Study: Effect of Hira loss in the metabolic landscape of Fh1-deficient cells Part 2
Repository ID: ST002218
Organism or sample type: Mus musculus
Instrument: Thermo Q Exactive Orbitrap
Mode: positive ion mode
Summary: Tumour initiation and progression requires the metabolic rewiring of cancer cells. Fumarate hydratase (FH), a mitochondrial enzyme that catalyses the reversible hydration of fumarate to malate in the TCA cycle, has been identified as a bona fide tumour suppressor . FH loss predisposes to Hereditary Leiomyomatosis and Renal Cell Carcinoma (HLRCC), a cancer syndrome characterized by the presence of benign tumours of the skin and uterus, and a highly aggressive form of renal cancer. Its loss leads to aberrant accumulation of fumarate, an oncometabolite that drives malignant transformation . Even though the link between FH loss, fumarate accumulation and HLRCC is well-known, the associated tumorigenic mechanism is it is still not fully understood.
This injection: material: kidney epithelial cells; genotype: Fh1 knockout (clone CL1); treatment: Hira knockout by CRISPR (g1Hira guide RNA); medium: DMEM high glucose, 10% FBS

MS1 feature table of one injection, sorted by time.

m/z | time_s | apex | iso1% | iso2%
332.999 | 1042 | 3.6e5 | - | -
236.073 | 1042 | 2.7e5 | - | -
344.034 | 1043 | 3.5e5 | - | -
143.040 | 1043 | 1.9e5 | - | -
763.323 | 1044 | 1.6e5 | - | -
212.081 | 1044 | 1.5e5 | - | -
709.088 | 1046 | 1.6e5 | - | -
253.179 | 1046 | 1.6e5 | - | -
98.984 | 1047 | 7.6e5 | - | -
250.051 | 1047 | 6.0e5 | - | -
216.066 | 1048 | 2.1e5 | - | -
137.071 | 1049 | 2.7e5 | - | -
183.975 | 1051 | 1.3e5 | - | -
275.103 | 1051 | 1.3e5 | - | -
164.930 | 1052 | 8.3e5 | - | -
284.889 | 1052 | 1.9e5 | - | -
140.971 | 1052 | 1.9e5 | - | -
226.904 | 1053 | 4.8e5 | - | -
186.912 | 1053 | 4.4e5 | - | -
266.897 | 1053 | 3.3e5 | - | -
204.922 | 1053 | 1.7e5 | - | -
186.944 | 1053 | 1.5e5 | - | -
292.908 | 1053 | 1.3e5 | - | -
180.964 | 1053 | 1.3e5 | - | -
425.214 | 1056 | 2.0e5 | - | -
89.107 | 1056 | 1.8e5 | - | -
129.139 | 1057 | 3.9e5 | - | -
261.121 | 1057 | 2.2e5 | - | -
405.199 | 1057 | 1.7e5 | - | -
72.081 | 1057 | 1.7e5 | - | -
117.091 | 1057 | 1.6e5 | - | -
256.059 | 1058 | 3.1e5 | - | -
296.051 | 1058 | 1.6e5 | - | -
112.112 | 1058 | 1.4e5 | - | -
243.120 | 1058 | 1.4e5 | - | -
213.109 | 1058 | 1.3e5 | - | -
257.136 | 1059 | 1.8e5 | - | -
253.059 | 1061 | 1.5e5 | - | -
128.938 | 1062 | 9.5e5 | - | -
235.080 | 1062 | 3.7e5 | - | -
166.975 | 1063 | 3.9e5 | - | -
273.167 | 1063 | 3.7e5 | - | -
128.966 | 1064 | 7.8e5 | - | -
252.025 | 1064 | 4.1e5 | - | -
128.922 | 1064 | 2.1e5 | - | -
234.822 | 1064 | 1.3e5 | - | -
320.904 | 1066 | 1.2e6 | - | -
169.949 | 1066 | 1.1e6 | - | -
128.912 | 1066 | 9.8e5 | - | -
559.856 | 1066 | 5.2e5 | - | -
168.938 | 1066 | 4.5e5 | - | -
659.777 | 1066 | 3.8e5 | - | -
128.929 | 1066 | 3.1e5 | - | -
310.207 | 1066 | 3.0e5 | - | -
236.933 | 1066 | 2.8e5 | - | -
254.932 | 1066 | 2.6e5 | - | -
292.876 | 1066 | 2.6e5 | - | -
601.847 | 1067 | 1.4e6 | - | -
655.832 | 1067 | 1.2e6 | - | -
541.820 | 1067 | 8.5e5 | - | -
157.084 | 1067 | 7.6e5 | - | -
128.942 | 1067 | 6.9e5 | - | -
615.814 | 1067 | 6.7e5 | 48 | -
866.760 | 1067 | 6.6e5 | - | -
340.873 | 1067 | 6.5e5 | - | -
105.042 | 1067 | 6.3e5 | - | -
677.814 | 1067 | 6.1e5 | - | -
801.313 | 1067 | 6.1e5 | - | -
655.330 | 1067 | 5.6e5 | - | -
717.331 | 1067 | 5.3e5 | - | -
590.856 | 1067 | 5.0e5 | - | -
625.802 | 1067 | 4.6e5 | - | -
142.967 | 1067 | 4.2e5 | - | -
594.803 | 1067 | 3.9e5 | - | -
128.977 | 1067 | 3.7e5 | - | -
761.796 | 1067 | 3.5e5 | - | -
805.760 | 1067 | 3.5e5 | - | -
104.008 | 1067 | 3.1e5 | - | -
665.820 | 1068 | 1.4e6 | - | -
128.993 | 1068 | 1.4e6 | - | -
698.766 | 1068 | 1.3e6 | - | -
801.815 | 1068 | 1.0e6 | - | -
348.990 | 1068 | 8.5e5 | - | -
705.838 | 1068 | 7.8e5 | - | -
663.847 | 1068 | 7.3e5 | - | -
209.973 | 1068 | 7.3e5 | - | -
128.963 | 1068 | 6.9e5 | - | -
215.125 | 1068 | 6.4e5 | - | -
739.313 | 1068 | 6.2e5 | - | -
697.322 | 1068 | 5.8e5 | - | -
605.792 | 1068 | 5.0e5 | - | -
848.720 | 1068 | 4.9e5 | - | -
621.856 | 1068 | 4.6e5 | - | -
466.857 | 1068 | 4.5e5 | - | -
843.305 | 1068 | 4.4e5 | - | -
302.905 | 1068 | 3.5e5 | - | -
70.316 | 1068 | 3.2e5 | - | -
227.125 | 1068 | 3.1e5 | - | -
845.276 | 1068 | 3.0e5 | - | -
235.015 | 1068 | 2.9e5 | - | -
